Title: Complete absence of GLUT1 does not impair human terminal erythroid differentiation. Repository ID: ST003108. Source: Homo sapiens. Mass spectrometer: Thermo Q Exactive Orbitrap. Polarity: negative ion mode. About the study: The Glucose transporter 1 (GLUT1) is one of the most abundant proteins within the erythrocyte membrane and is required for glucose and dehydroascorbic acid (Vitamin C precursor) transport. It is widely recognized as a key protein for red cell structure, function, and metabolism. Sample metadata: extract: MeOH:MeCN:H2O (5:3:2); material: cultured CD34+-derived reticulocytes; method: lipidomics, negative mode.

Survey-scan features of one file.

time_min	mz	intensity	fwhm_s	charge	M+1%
2.54	426.359	3.7e4	2	-	-
2.54	651.390	2.9e4	4	-	-
2.54	753.438	2.7e4	3	-	-
2.54	285.271	2.6e4	10	-	-
2.54	455.350	2.4e4	7	-	-
2.54	758.426	2.1e4	2	-	-
2.54	174.933	1.6e4	8	-	-
2.55	524.351	8.4e4	3	-	-
2.55	365.218	5.6e4	23	-	-
2.55	415.234	5.6e4	3	-	-
2.55	464.315	4.7e4	2	-	-
2.55	554.383	4.1e4	3	-	-
2.55	507.369	3.6e4	5	-	-
2.55	836.568	3.6e4	3	-	-
2.55	306.201	3.4e4	22	-	-
2.55	341.306	3.2e4	3	-	-
2.55	457.365	2.8e4	3	-	-
2.56	421.296	1.1e5	2	-	-
2.56	462.299	1.0e5	2	-	-
2.56	402.297	7.6e4	2	-	-
2.56	323.220	4.5e4	3	-	-
2.56	669.363	3.9e4	2	-	-
2.56	471.333	3.8e4	4	-	-
2.56	277.165	1.5e4	7	-	-
2.56	675.187	1.4e4	4	-	-
2.57	790.439	1.2e5	3	-	-
2.57	219.175	4.1e4	7	-	-
2.58	433.332	1.4e5	3	-	-
2.58	606.378	1.2e5	3	1	37
2.58	381.337	9.5e4	4	1	27
2.58	575.340	5.5e4	4	1	39
2.58	439.343	2.5e4	6	-	-
2.58	361.275	1.8e4	2	-	-
2.59	530.325	1.7e5	5	1	32
2.59	737.339	1.6e5	2	-	-
2.59	437.327	1.1e5	3	-	-
2.59	908.587	4.3e4	8	-	-
2.59	650.366	3.7e4	4	-	-
2.59	395.353	2.9e4	3	-	-
2.59	672.422	2.9e4	4	-	-
2.59	171.065	2.7e4	49	-	-
2.59	450.299	2.6e4	4	-	-
2.59	482.756	2.6e4	15	-	-
2.59	906.571	2.2e4	7	-	-
2.59	239.140	1.6e4	10	-	-
2.59	283.028	1.6e4	4	-	-
2.61	759.337	1.1e5	3	-	-
2.61	437.267	7.8e4	3	-	-
2.61	758.340	7.7e4	3	-	-
2.61	667.356	7.6e4	3	-	-
2.61	371.066	6.9e4	4	-	-
2.61	724.390	6.7e4	3	-	-
2.61	397.224	6.5e4	4	-	-
2.61	301.217	5.9e4	4	-	-
2.61	584.358	5.1e4	3	-	-
2.61	397.332	3.6e4	4	-	-
2.61	744.141	3.3e4	10	-	-
2.61	183.004	2.8e4	22	-	-
2.61	874.507	2.6e4	5	-	-
2.61	291.160	2.1e4	8	-	-
2.61	288.031	2.1e4	13	-	-
2.61	146.024	2.0e4	11	-	-
2.61	185.092	2.0e4	11	-	-
2.61	285.207	1.7e4	12	-	-
2.62	329.249	1.9e5	3	1	22
2.62	518.406	1.3e5	3	-	-
2.62	716.401	1.2e5	4	1	59
2.62	702.431	9.1e4	3	-	-
2.62	746.458	8.7e4	2	-	-
2.62	485.347	6.4e4	4	-	-
2.62	750.405	5.2e4	4	-	-
2.62	596.356	4.5e4	3	-	-
2.62	670.329	4.1e4	3	-	-
2.62	158.081	3.6e4	5	-	-
2.62	288.995	3.3e4	4	-	-
2.62	888.560	3.1e4	5	-	-
2.62	270.216	2.7e4	4	-	-
2.62	209.154	2.3e4	4	-	-
2.62	257.176	2.2e4	12	-	-
2.62	224.129	1.8e4	5	-	-
2.62	257.150	1.7e4	15	-	-
2.63	608.394	1.1e5	5	1	39
2.63	529.330	8.5e4	2	-	-
2.63	754.490	5.0e4	2	-	-
2.63	255.135	3.6e4	23	-	-
2.63	468.289	2.8e4	9	-	-
2.64	433.317	1.2e5	2	-	-
2.64	864.561	4.5e4	9	-	-
2.64	687.410	2.9e4	5	-	-
2.65	481.332	1.3e5	4	-	-
2.65	638.404	6.5e4	3	-	-
2.65	610.409	5.9e4	2	-	-
2.65	412.343	5.3e4	5	-	-
2.65	604.362	2.6e4	2	-	-
2.65	1158.170	1.9e4	7	-	-
2.66	768.504	1.3e5	2	-	-
2.66	250.145	1.3e5	4	-	-
2.66	356.289	4.7e4	6	-	-
2.66	225.149	4.3e4	6	-	-
2.66	373.045	2.6e4	10	-	-
